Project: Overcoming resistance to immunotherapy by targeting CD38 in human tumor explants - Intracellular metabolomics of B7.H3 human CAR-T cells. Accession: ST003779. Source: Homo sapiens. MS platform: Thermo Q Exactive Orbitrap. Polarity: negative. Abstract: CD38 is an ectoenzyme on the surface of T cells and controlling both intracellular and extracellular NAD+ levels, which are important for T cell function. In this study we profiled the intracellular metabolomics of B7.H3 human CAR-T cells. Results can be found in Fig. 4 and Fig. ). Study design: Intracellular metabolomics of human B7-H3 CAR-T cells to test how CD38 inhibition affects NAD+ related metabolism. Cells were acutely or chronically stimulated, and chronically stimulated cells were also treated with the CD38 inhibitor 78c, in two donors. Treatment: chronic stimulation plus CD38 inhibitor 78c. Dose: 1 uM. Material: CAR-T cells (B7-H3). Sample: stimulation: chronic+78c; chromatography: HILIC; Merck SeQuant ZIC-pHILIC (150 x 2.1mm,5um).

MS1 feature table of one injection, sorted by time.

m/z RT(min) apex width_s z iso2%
77.028 9.77 6.4e5 10 - -
365.053 9.77 6.3e5 15 1 -
215.019 9.77 5.9e5 23 - -
320.062 9.77 3.8e5 27 - -
185.009 9.77 3.0e5 15 - -
427.035 9.77 2.5e5 21 - -
318.022 9.77 2.5e5 9 - -
305.032 9.77 1.9e5 19 - -
197.056 9.77 1.9e5 14 - -
344.975 9.79 4.8e5 10 - -
314.965 9.79 4.5e5 19 - -
405.067 9.79 4.4e5 17 - -
259.056 9.79 3.6e5 12 - -
110.985 9.79 3.5e5 9 - -
349.077 9.79 3.1e5 21 - -
248.049 9.79 2.3e5 23 - -
505.012 9.79 2.1e5 19 - -
139.003 9.79 1.8e5 22 - -
364.057 9.79 1.7e5 13 - -
383.083 9.81 4.9e5 8 - -
130.087 9.81 3.8e5 98 - -
377.072 9.81 3.1e5 24 - -
146.036 9.81 2.6e5 9 - -
369.046 9.81 2.3e5 42 - -
321.046 9.83 6.4e5 23 1 -
333.046 9.83 5.3e5 17 1 -
208.020 9.83 2.5e5 16 - -
397.114 9.83 2.0e5 9 - -
248.077 9.83 1.7e5 20 - -
391.088 9.85 7.2e5 28 1 -
147.043 9.85 5.2e5 9 - -
154.027 9.85 4.6e5 12 - -
159.030 9.85 4.5e5 15 - -
151.051 9.85 4.0e5 22 - -
249.061 9.85 3.2e5 14 - -
231.014 9.85 3.2e5 17 - -
205.035 9.85 3.1e5 17 - -
292.067 9.85 2.9e5 13 - -
353.036 9.85 2.7e5 12 - -
257.041 9.85 2.7e5 13 - -
